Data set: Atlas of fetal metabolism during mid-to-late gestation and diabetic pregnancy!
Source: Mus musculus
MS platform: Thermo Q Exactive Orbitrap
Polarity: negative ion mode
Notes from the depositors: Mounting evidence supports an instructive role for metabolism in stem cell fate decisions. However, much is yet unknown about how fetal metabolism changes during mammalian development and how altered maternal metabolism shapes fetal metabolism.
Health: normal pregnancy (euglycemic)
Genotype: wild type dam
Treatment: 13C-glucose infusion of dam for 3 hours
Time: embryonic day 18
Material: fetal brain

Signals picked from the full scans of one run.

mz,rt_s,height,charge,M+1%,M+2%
122.9598,1100,1.9e4,-,-,-
716.7851,1100,1.8e4,-,-,-
79.8632,1100,1.7e4,-,-,-
250.9384,1100,1.7e4,-,-,-
124.0386,1100,1.4e4,-,-,-
100.0023,1100,1.2e4,-,-,-
99.9999,1103,1.4e5,-,-,-
268.9231,1103,1.0e5,-,-,-
246.9410,1103,6.4e4,-,-,-
187.9537,1103,5.9e4,-,-,-
950.6832,1103,5.3e4,-,-,-
123.9998,1103,5.0e4,-,-,-
253.9256,1103,5.0e4,-,-,-
82.9731,1103,4.8e4,-,-,-
356.9017,1103,4.7e4,-,-,-
165.9716,1103,4.5e4,-,-,-
178.9738,1103,4.1e4,-,-,-
655.2843,1103,3.6e4,-,-,-
84.9890,1103,3.6e4,-,-,-
580.3091,1103,3.6e4,2,74,-
852.7109,1103,3.4e4,-,-,-
164.9764,1103,3.0e4,-,-,-
204.9690,1103,3.0e4,-,-,-
359.8897,1103,2.7e4,-,-,-
864.7102,1103,2.5e4,-,-,-
99.0411,1103,2.4e4,-,-,-
237.1329,1103,2.4e4,-,-,-
168.9713,1103,2.4e4,-,-,-
972.6726,1103,2.2e4,-,-,-
825.2224,1103,2.1e4,-,-,-
99.0046,1103,2.0e4,-,-,-
150.9607,1103,1.8e4,-,-,-
820.7151,1103,1.6e4,-,-,-
134.9838,1107,1.1e5,-,-,-
182.9868,1107,9.1e4,-,-,-
726.7436,1107,7.4e4,-,-,-
640.7750,1107,5.7e4,-,-,-
160.9630,1107,5.3e4,-,-,-
779.7259,1107,5.2e4,-,-,-
122.9695,1107,5.0e4,-,-,-
122.9508,1107,5.0e4,-,-,-
100.9903,1107,4.0e4,-,-,-
799.7226,1107,3.6e4,-,-,-
114.9995,1107,3.5e4,-,-,-
821.7142,1107,3.1e4,-,-,-
228.9563,1107,2.7e4,-,-,-
874.6965,1107,2.6e4,-,-,-
182.9765,1107,2.1e4,-,-,-
134.9713,1107,2.0e4,-,-,-
166.9334,1107,1.8e4,-,-,-
628.7668,1110,1.6e5,-,-,-
840.6949,1110,1.2e5,-,-,-
734.7304,1110,1.0e5,-,-,-
620.7800,1110,9.3e4,-,-,-
673.7617,1110,8.5e4,-,-,-
100.9725,1110,8.0e4,-,-,-
567.7978,1110,7.5e4,-,-,-
693.7568,1110,6.9e4,1,32,-
587.7937,1110,5.5e4,-,-,-
609.7859,1110,4.0e4,-,-,-
832.7071,1110,3.5e4,-,-,-
100.9698,1110,3.3e4,-,-,-
100.9889,1110,3.1e4,-,-,-
456.8319,1114,1.7e5,-,-,-
522.8030,1114,1.7e5,-,-,-
562.7958,1114,8.5e4,-,-,-
288.8942,1117,1.3e5,-,-,-
472.8056,1117,1.0e5,-,-,-
246.9024,1117,4.9e4,-,-,-
253.9046,1117,3.4e4,-,-,-
382.8159,1121,1.8e5,-,-,-
187.9327,1121,8.3e4,-,-,-
178.9323,1121,8.3e4,-,-,-
222.9222,1121,6.4e4,-,-,-
182.9348,1121,5.8e4,-,-,-
328.8477,1121,5.1e4,-,-,-
388.8497,1121,5.0e4,-,-,-
266.9124,1121,2.5e4,-,-,-
464.7610,1124,1.9e5,-,-,-
262.8765,1124,9.4e4,-,-,-
564.7171,1124,7.5e4,-,-,-
426.8055,1124,5.1e4,-,-,-
466.7586,1124,4.9e4,-,-,-
158.9484,1124,4.8e4,-,-,-
216.9294,1124,4.1e4,-,-,-
520.7262,1124,3.5e4,-,-,-
360.8343,1124,3.4e4,-,-,-
72.9600,1124,2.5e4,-,-,-
89.0411,1124,1.7e4,-,-,-
398.7897,1128,1.6e5,-,-,-
480.7350,1128,1.5e5,-,-,-
404.8237,1128,8.8e4,-,-,-
344.8213,1128,7.2e4,-,-,-
482.7329,1128,5.1e4,-,-,-
602.6722,1128,4.4e4,-,-,-
400.7876,1128,4.4e4,-,-,-
542.7344,1128,4.1e4,-,-,-
618.6459,1128,3.8e4,-,-,-
664.6723,1128,3.5e4,-,-,-
138.9341,1128,3.0e4,-,-,-
269.8787,1128,2.9e4,-,-,-
306.8660,1128,2.7e4,-,-,-
163.9350,1128,2.6e4,-,-,-
740.5826,1128,1.8e4,-,-,-
116.9710,1131,1.5e5,-,-,-
116.9925,1131,1.5e5,-,-,-
238.8962,1131,1.3e5,-,-,-
161.9557,1131,9.8e4,-,-,-
442.7795,1131,9.4e4,-,-,-
116.9417,1131,6.8e4,-,-,-
116.9645,1131,6.8e4,-,-,-
580.6913,1131,6.4e4,-,-,-
244.9303,1131,6.2e4,-,-,-
202.9163,1131,4.7e4,-,-,-
504.7794,1131,4.0e4,-,-,-
130.9734,1131,3.7e4,-,-,-
642.6905,1131,3.7e4,-,-,-
582.6886,1131,3.6e4,-,-,-
718.6010,1131,3.0e4,-,-,-
444.7774,1131,2.8e4,-,-,-
160.9195,1131,2.5e4,-,-,-
224.8819,1131,2.5e4,-,-,-
682.6444,1131,2.4e4,-,-,-
180.9503,1131,2.1e4,-,-,-
604.7356,1131,1.8e4,-,-,-
720.5997,1131,1.7e4,-,-,-
458.7534,1134,1.9e5,-,-,-
116.9242,1134,1.8e5,-,-,-
116.9622,1134,1.4e5,-,-,-
520.7529,1134,1.2e5,-,-,-
116.9735,1134,1.0e5,-,-,-
382.8418,1134,8.7e4,-,-,-
160.9401,1134,7.5e4,-,-,-
203.9067,1134,7.4e4,-,-,-
116.9400,1134,6.8e4,-,-,-
160.9546,1134,6.1e4,-,-,-
460.7517,1134,6.1e4,-,-,-
100.9629,1134,5.9e4,-,-,-
182.8966,1134,5.8e4,-,-,-
160.8933,1134,5.8e4,-,-,-
72.9515,1134,5.5e4,-,-,-
198.8936,1134,5.4e4,-,-,-
416.7617,1134,4.9e4,-,-,-
284.8841,1134,4.5e4,-,-,-
160.9535,1134,4.4e4,-,-,-
680.6462,1134,4.0e4,-,-,-
236.8197,1134,3.8e4,-,-,-
560.7072,1134,3.4e4,-,-,-
198.8290,1134,3.3e4,-,-,-
160.9718,1134,3.3e4,-,-,-
219.8806,1134,3.2e4,-,-,-
138.9212,1134,3.1e4,-,-,-
74.9723,1134,3.1e4,-,-,-
509.7291,1134,2.8e4,-,-,-
210.8802,1134,2.8e4,-,-,-
280.8485,1134,2.5e4,-,-,-
244.8915,1134,2.5e4,-,-,-
287.8507,1134,2.5e4,-,-,-
780.6016,1134,2.3e4,-,-,-
384.8400,1134,2.3e4,-,-,-
138.9436,1134,2.2e4,-,-,-
95.9736,1134,2.2e4,-,-,-
570.6976,1134,2.1e4,-,-,-
138.9898,1134,2.1e4,-,-,-
552.6742,1134,2.1e4,-,-,-
620.6752,1134,2.1e4,-,-,-
569.6987,1134,2.1e4,-,-,-
856.5115,1134,2.1e4,-,-,-
620.6441,1134,1.9e4,-,-,-
269.2108,1134,1.8e4,-,-,-
177.9297,1138,1.8e5,-,-,-
414.7636,1138,1.7e5,-,-,-
496.7088,1138,1.7e5,-,-,-
115.9738,1138,1.5e5,-,-,-
536.7269,1138,1.5e5,-,-,-
242.8936,1138,1.4e5,-,-,-
376.7692,1138,1.4e5,-,-,-
256.8684,1138,1.3e5,-,-,-
240.8559,1138,1.1e5,-,-,-
285.8525,1138,8.8e4,-,-,-
558.7089,1138,8.5e4,-,-,-
596.6647,1138,8.0e4,-,-,-
422.7956,1138,7.9e4,-,-,-
400.8135,1138,7.5e4,-,-,-
232.9037,1138,7.4e4,-,-,-
194.9476,1138,7.4e4,-,-,-
301.8265,1138,7.2e4,-,-,-
658.6649,1138,7.0e4,1,30,58
174.9224,1138,6.7e4,-,-,-
72.9748,1138,6.3e4,-,-,-
266.0093,1138,6.3e4,-,-,-
159.0047,1138,6.0e4,-,-,-
498.7713,1138,5.5e4,-,-,-
159.9636,1138,5.0e4,-,-,-
150.9577,1138,4.7e4,-,-,-
97.9633,1138,4.4e4,-,-,-
392.7819,1138,4.2e4,-,-,-
72.9620,1138,4.1e4,-,-,-
432.7350,1138,4.0e4,-,-,-
196.9243,1138,4.0e4,-,-,-
